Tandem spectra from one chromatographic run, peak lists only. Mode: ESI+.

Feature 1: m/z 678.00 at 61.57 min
minor (10 to 30%) | 157.122; 233.174; 383.087; 399.117; 439.148; 440.153; 512.246; 551.329; 566.292
major (30 to 70%) | 175.133; 455.180; 495.266; 565.289
dominant (over 70%) | 511.243

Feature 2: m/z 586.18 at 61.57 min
trace (up to 10%) | 123.117; 135.117; 149.023; 219.211; 233.175; 237.221; 327.289; 549.523
minor (10 to 30%) | 157.122; 175.133; 227.200; 312.261; 313.273
dominant (over 70%) | 311.258

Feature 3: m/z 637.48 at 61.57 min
minor (10 to 30%) | 149.023; 176.136; 400.121; 469.196; 526.263; 603.533; 621.422
major (30 to 70%) | 157.122; 233.175; 339.289; 343.055; 399.118; 525.259
dominant (over 70%) | 175.133

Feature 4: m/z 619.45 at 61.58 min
trace (up to 10%) | 133.086; 149.023; 159.138; 176.136; 251.185; 287.235; 291.215; 309.227; 339.288; 505.333
minor (10 to 30%) | 227.200
major (30 to 70%) | 157.123; 233.174
dominant (over 70%) | 175.133

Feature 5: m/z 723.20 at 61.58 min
minor (10 to 30%) | 159.138; 227.200; 327.078; 454.223; 551.333; 580.364; 679.457
major (30 to 70%) | 157.122; 184.074; 233.175; 453.219; 495.265; 579.360
dominant (over 70%) | 175.133

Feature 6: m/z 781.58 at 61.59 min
trace (up to 10%) | 167.034; 184.074; 255.232; 281.172; 679.464; 705.651; 737.503; 779.686
minor (10 to 30%) | 227.201; 233.175; 301.141
major (30 to 70%) | 175.133; 413.266
dominant (over 70%) | 393.297

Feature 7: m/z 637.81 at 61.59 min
minor (10 to 30%) | 171.102; 176.136; 291.216; 339.289; 343.055; 399.118; 447.293; 469.196; 525.258; 603.534
major (30 to 70%) | 149.023; 157.122; 233.175
dominant (over 70%) | 175.133

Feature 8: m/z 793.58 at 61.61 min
trace (up to 10%) | 173.117; 227.201; 234.178; 367.268; 413.266; 679.458; 737.504; 762.430
minor (10 to 30%) | 176.136; 291.215; 299.061
major (30 to 70%) | 184.073; 233.175
dominant (over 70%) | 175.133

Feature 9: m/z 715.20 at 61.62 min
trace (up to 10%) | 159.138; 234.178; 447.292
minor (10 to 30%) | 176.136; 291.216; 505.333; 563.378; 621.412; 679.462
major (30 to 70%) | 149.023; 157.122; 227.200; 233.175
dominant (over 70%) | 175.133

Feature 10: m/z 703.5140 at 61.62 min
trace (up to 10%) | 313.329; 535.242; 679.460
minor (10 to 30%) | 149.023; 157.122; 233.175; 284.295; 591.306; 621.418
major (30 to 70%) | 175.133; 312.326; 579.359
dominant (over 70%) | 327.078; 453.219

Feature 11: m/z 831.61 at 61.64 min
trace (up to 10%) | 184.074; 189.016; 191.143; 192.147; 233.175; 285.009; 299.061; 355.069; 359.028; 411.362; 441.296
minor (10 to 30%) | 175.133; 301.141
dominant (over 70%) | 413.266

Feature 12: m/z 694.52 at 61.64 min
trace (up to 10%) | 510.288
minor (10 to 30%) | 157.086; 176.136; 227.200; 291.216; 413.267; 439.150; 511.236; 566.293
major (30 to 70%) | 149.023; 157.122; 233.175; 565.290
dominant (over 70%) | 175.133

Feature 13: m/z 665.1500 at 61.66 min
trace (up to 10%) | 497.272; 663.532
minor (10 to 30%) | 157.122; 227.201; 233.174; 311.294; 359.029; 383.141; 440.207; 551.329
major (30 to 70%) | 175.133; 439.203; 496.269
dominant (over 70%) | 495.266

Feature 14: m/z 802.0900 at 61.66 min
trace (up to 10%) | 168.037; 171.005; 175.133; 184.073; 189.016; 233.175
minor (10 to 30%) | 167.034; 301.141; 414.270
dominant (over 70%) | 413.266

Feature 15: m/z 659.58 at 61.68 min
major (30 to 70%) | 145.101; 157.101; 157.122; 159.117; 171.117; 173.132; 185.132; 211.148; 223.148; 227.179; 233.174; 293.226; 311.236
dominant (over 70%) | 175.133

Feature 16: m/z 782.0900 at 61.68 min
trace (up to 10%) | 167.034; 184.073; 255.232; 447.291; 505.333; 563.375; 779.688
minor (10 to 30%) | 227.200; 233.175; 301.141; 394.301
major (30 to 70%) | 175.133; 413.266
dominant (over 70%) | 393.297

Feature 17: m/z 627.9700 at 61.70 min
trace (up to 10%) | 251.184; 326.341; 367.269
minor (10 to 30%) | 176.136; 264.268; 282.279; 293.225; 300.289; 339.290; 608.598; 609.602
major (30 to 70%) | 233.174
dominant (over 70%) | 175.133; 227.200

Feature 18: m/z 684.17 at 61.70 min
minor (10 to 30%) | 223.063; 225.042; 285.009; 299.062; 355.070; 360.030; 363.289; 446.384; 496.270
major (30 to 70%) | 149.023; 157.122; 233.175; 359.028
dominant (over 70%) | 175.133

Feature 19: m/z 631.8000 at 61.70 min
trace (up to 10%) | 133.086; 228.204; 413.265; 447.292; 505.331; 621.420
minor (10 to 30%) | 159.138; 176.137; 227.200; 291.216
major (30 to 70%) | 149.023; 157.122; 233.175
dominant (over 70%) | 175.133

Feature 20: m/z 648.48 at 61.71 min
trace (up to 10%) | 234.178; 251.185; 255.231; 256.263; 264.268; 269.226; 425.311
minor (10 to 30%) | 278.284; 291.216; 309.227; 367.269; 621.417
major (30 to 70%) | 227.200
dominant (over 70%) | 233.174

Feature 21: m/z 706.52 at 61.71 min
trace (up to 10%) | 285.298; 291.215; 383.138
minor (10 to 30%) | 328.081; 580.364
major (30 to 70%) | 227.200; 233.174; 284.294; 454.222; 509.281
dominant (over 70%) | 327.078; 453.218; 579.360; 635.422

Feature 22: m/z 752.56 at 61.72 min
trace (up to 10%) | 173.117; 176.137; 228.203; 234.178; 255.232; 309.227; 367.268; 413.266
minor (10 to 30%) | 159.138; 291.216
major (30 to 70%) | 157.122; 227.200; 233.175
dominant (over 70%) | 175.133

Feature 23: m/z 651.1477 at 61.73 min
trace (up to 10%) | 159.138; 171.138; 173.117; 176.136; 227.201; 470.198
minor (10 to 30%) | 149.023; 291.216; 344.058; 469.197
major (30 to 70%) | 157.122; 233.175; 343.055
dominant (over 70%) | 175.133

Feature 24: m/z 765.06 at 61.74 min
trace (up to 10%) | 176.136; 247.205; 291.216; 327.077
minor (10 to 30%) | 167.034; 227.200; 255.232; 393.297; 394.300; 453.218; 579.359
major (30 to 70%) | 233.175
dominant (over 70%) | 175.133; 184.073

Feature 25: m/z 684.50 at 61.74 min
trace (up to 10%) | 176.136; 355.070
minor (10 to 30%) | 225.042; 261.257; 285.009; 299.060; 360.027; 363.289; 446.385
major (30 to 70%) | 157.122; 233.174; 359.028
dominant (over 70%) | 149.023; 175.133

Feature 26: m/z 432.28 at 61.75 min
trace (up to 10%) | 90.064; 115.076; 117.091; 119.086; 131.070; 134.089; 167.034; 178.116; 193.977; 213.042
minor (10 to 30%) | 98.985; 149.023; 177.112
dominant (over 70%) | 133.086

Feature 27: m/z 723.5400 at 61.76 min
minor (10 to 30%) | 159.138; 176.136; 184.073; 227.201; 454.222; 495.265; 580.363; 705.500
major (30 to 70%) | 157.122; 233.174; 327.078; 579.359
dominant (over 70%) | 175.133; 453.219

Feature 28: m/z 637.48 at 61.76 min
trace (up to 10%) | 159.138; 234.177; 603.535
minor (10 to 30%) | 171.101; 176.136; 339.289; 343.056; 399.117; 505.334; 525.255
major (30 to 70%) | 149.023; 157.122; 233.175
dominant (over 70%) | 175.133

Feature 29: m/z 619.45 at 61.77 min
trace (up to 10%) | 159.138; 176.136; 287.236; 294.279; 439.150; 447.295; 617.584
minor (10 to 30%) | 149.024; 227.200; 383.086; 563.376
major (30 to 70%) | 157.122; 233.174
dominant (over 70%) | 175.133

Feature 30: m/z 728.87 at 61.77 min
trace (up to 10%) | 159.138; 176.136; 234.178; 310.310; 597.442; 598.446; 679.461
minor (10 to 30%) | 167.034; 184.073; 291.216; 340.357
major (30 to 70%) | 157.122; 233.175
dominant (over 70%) | 175.133

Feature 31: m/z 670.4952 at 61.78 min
minor (10 to 30%) | 151.148; 165.164; 179.180; 205.195; 359.028; 364.292; 651.535
major (30 to 70%) | 149.023; 157.122; 227.200; 233.175; 261.258; 363.289
dominant (over 70%) | 175.133

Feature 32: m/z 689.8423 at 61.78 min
trace (up to 10%) | 291.216
minor (10 to 30%) | 149.023; 227.201; 327.078; 383.140; 453.219; 510.286; 579.358; 636.427
major (30 to 70%) | 157.122; 233.175; 509.281; 635.424
dominant (over 70%) | 175.133

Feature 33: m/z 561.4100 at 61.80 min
trace (up to 10%) | 150.026; 176.136; 299.257
minor (10 to 30%) | 149.023; 172.093; 233.174; 294.279; 301.141
major (30 to 70%) | 157.122; 171.099; 173.079; 175.133; 413.266
dominant (over 70%) | 117.091

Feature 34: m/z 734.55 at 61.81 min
trace (up to 10%) | 159.138; 167.034; 176.136; 251.000; 255.232; 291.216; 313.329
minor (10 to 30%) | 174.992; 312.326
major (30 to 70%) | 157.122; 227.200; 233.175
dominant (over 70%) | 175.133; 184.073

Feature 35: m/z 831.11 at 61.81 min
trace (up to 10%) | 184.073; 299.061; 355.068; 441.298; 566.291; 756.424
minor (10 to 30%) | 192.146; 233.173; 285.011; 301.141; 411.361
major (30 to 70%) | 175.133; 191.143
dominant (over 70%) | 413.266

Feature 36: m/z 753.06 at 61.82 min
trace (up to 10%) | 159.138; 173.117; 225.043; 299.060; 447.292; 679.457
minor (10 to 30%) | 176.136; 228.204; 291.216; 621.421
major (30 to 70%) | 157.122; 233.175
dominant (over 70%) | 175.133; 227.200

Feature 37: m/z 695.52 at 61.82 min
minor (10 to 30%) | 157.086; 439.149; 447.294; 505.336; 563.374; 565.292; 566.293; 583.429; 621.422; 679.458
major (30 to 70%) | 149.023; 157.122; 233.175
dominant (over 70%) | 175.133

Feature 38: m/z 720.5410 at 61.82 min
trace (up to 10%) | 621.418
minor (10 to 30%) | 149.023; 176.136; 505.335; 563.377; 679.461; 705.500
major (30 to 70%) | 157.122; 233.175; 327.078; 453.219; 579.360
dominant (over 70%) | 175.133; 184.073

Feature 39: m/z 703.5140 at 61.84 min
minor (10 to 30%) | 149.023; 159.138; 176.136; 447.291; 505.335; 679.461
major (30 to 70%) | 157.122; 233.175; 284.295; 312.326; 579.359
dominant (over 70%) | 175.133; 327.078; 453.218

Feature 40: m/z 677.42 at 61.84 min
trace (up to 10%) | 441.150; 567.293
minor (10 to 30%) | 157.122; 233.175; 384.090; 440.152; 510.231; 511.241
major (30 to 70%) | 175.133; 383.086; 509.228; 566.293
dominant (over 70%) | 439.149; 565.290

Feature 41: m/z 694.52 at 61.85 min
trace (up to 10%) | 159.138; 176.137; 383.087; 509.224
minor (10 to 30%) | 157.086; 227.201; 583.426
major (30 to 70%) | 149.023; 157.122; 233.175; 439.149; 565.290; 566.294
dominant (over 70%) | 175.133

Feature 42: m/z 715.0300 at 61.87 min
trace (up to 10%) | 176.136; 225.091; 237.128; 367.270; 563.378; 679.459
minor (10 to 30%) | 159.138; 227.201; 291.216; 317.190
major (30 to 70%) | 149.023; 157.122; 233.175
dominant (over 70%) | 175.133

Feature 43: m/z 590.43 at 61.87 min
trace (up to 10%) | 171.099; 176.136; 227.200; 234.177; 251.185; 291.217; 291.230; 301.140; 309.226; 321.169; 414.268
minor (10 to 30%) | 413.266
major (30 to 70%) | 233.175
dominant (over 70%) | 175.133

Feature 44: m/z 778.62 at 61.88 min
trace (up to 10%) | 185.077; 259.191; 425.175; 621.417; 679.463; 737.501
minor (10 to 30%) | 227.201; 233.175; 241.179; 255.232; 341.305
major (30 to 70%) | 167.034; 175.133
dominant (over 70%) | 184.073

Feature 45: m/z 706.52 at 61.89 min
trace (up to 10%) | 251.185; 285.299
minor (10 to 30%) | 291.216; 328.082; 454.221; 580.367
major (30 to 70%) | 227.200; 233.174; 284.294; 509.282; 579.359
dominant (over 70%) | 327.078; 453.219; 635.423

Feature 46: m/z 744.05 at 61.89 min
minor (10 to 30%) | 159.138; 227.200; 285.009; 300.061; 359.028; 413.265; 447.291; 621.417; 737.503
major (30 to 70%) | 157.122; 233.175; 299.061
dominant (over 70%) | 175.133; 184.073

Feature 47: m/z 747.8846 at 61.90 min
trace (up to 10%) | 159.138; 176.136; 185.077; 291.215; 413.265; 447.293; 505.335; 563.378; 679.458; 737.505
minor (10 to 30%) | 157.122; 233.175
major (30 to 70%) | 175.133
dominant (over 70%) | 184.073

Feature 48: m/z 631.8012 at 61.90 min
trace (up to 10%) | 159.138; 167.034; 176.136; 227.200; 234.178; 251.185; 291.218; 367.268; 413.266; 563.373
major (30 to 70%) | 149.023; 157.122; 233.175
dominant (over 70%) | 175.133

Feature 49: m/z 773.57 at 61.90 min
trace (up to 10%) | 225.043; 291.216; 299.061; 367.267; 414.269; 646.408; 737.498
minor (10 to 30%) | 233.175; 239.095; 383.204; 413.267; 645.406
major (30 to 70%) | 175.133
dominant (over 70%) | 184.073

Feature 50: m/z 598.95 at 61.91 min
trace (up to 10%) | 137.132; 176.136; 291.217; 447.294; 505.337
minor (10 to 30%) | 149.023; 157.122; 233.174; 325.273; 328.293
major (30 to 70%) | 175.133; 313.273; 565.519
dominant (over 70%) | 327.289

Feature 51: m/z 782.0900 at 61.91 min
trace (up to 10%) | 167.034; 176.136; 255.231; 394.300; 447.291; 563.376; 621.416; 679.459
minor (10 to 30%) | 227.200; 233.174; 301.141
major (30 to 70%) | 175.133; 413.266
dominant (over 70%) | 393.297

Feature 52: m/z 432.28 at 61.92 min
trace (up to 10%) | 90.064; 95.086; 108.086; 115.075; 117.091; 119.086; 131.070; 134.089; 167.035; 178.116
minor (10 to 30%) | 98.985; 149.023; 177.112
dominant (over 70%) | 133.086

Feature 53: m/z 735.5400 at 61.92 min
trace (up to 10%) | 176.137; 185.077; 234.179; 291.216; 312.327
minor (10 to 30%) | 167.034; 174.992; 251.001; 255.233
major (30 to 70%) | 157.122; 227.200; 233.175
dominant (over 70%) | 175.133; 184.073

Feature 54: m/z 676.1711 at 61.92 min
trace (up to 10%) | 149.023; 384.090; 447.290; 505.331; 510.231
minor (10 to 30%) | 157.122; 175.133; 233.174; 440.152; 509.227
major (30 to 70%) | 383.086; 566.293
dominant (over 70%) | 439.149; 565.290

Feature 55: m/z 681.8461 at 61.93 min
trace (up to 10%) | 149.023; 359.028; 440.207; 497.273; 607.392; 679.459
minor (10 to 30%) | 157.122; 233.175; 439.203; 552.331
major (30 to 70%) | 175.133; 496.269; 551.329
dominant (over 70%) | 495.266

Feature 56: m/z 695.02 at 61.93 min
trace (up to 10%) | 159.138; 176.136; 291.216; 383.087; 440.151; 583.425
minor (10 to 30%) | 157.086; 439.148; 566.293
major (30 to 70%) | 149.023; 157.122; 233.175; 565.290
dominant (over 70%) | 175.133

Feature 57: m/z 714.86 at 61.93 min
trace (up to 10%) | 176.136; 225.091; 251.185; 309.227; 317.190; 367.270; 505.336
minor (10 to 30%) | 159.138; 227.200; 291.215
major (30 to 70%) | 149.023; 157.122; 233.175
dominant (over 70%) | 175.133

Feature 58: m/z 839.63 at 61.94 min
trace (up to 10%) | 176.136; 275.273; 659.327
minor (10 to 30%) | 175.148; 184.073; 189.164; 233.174; 383.087; 509.230
major (30 to 70%) | 175.133; 191.143; 227.200; 375.362
dominant (over 70%) | 357.351

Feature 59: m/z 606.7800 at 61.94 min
trace (up to 10%) | 251.185; 291.216; 309.227; 447.289; 563.374
minor (10 to 30%) | 133.086; 149.023; 159.138; 176.136; 227.200
major (30 to 70%) | 157.122; 233.174; 294.279
dominant (over 70%) | 175.133

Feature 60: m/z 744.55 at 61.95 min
trace (up to 10%) | 176.136; 227.200; 301.058; 737.501
minor (10 to 30%) | 225.042; 285.009; 291.216; 299.061; 359.026; 413.266
major (30 to 70%) | 157.122; 233.175
dominant (over 70%) | 175.133; 184.073

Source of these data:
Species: Theonella swinhoei
Acquired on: Q Exactive
Study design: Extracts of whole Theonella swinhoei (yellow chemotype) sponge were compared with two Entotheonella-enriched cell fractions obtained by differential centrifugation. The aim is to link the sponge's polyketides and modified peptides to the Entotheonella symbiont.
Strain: yellow chemotype
Material: whole sponge
Title: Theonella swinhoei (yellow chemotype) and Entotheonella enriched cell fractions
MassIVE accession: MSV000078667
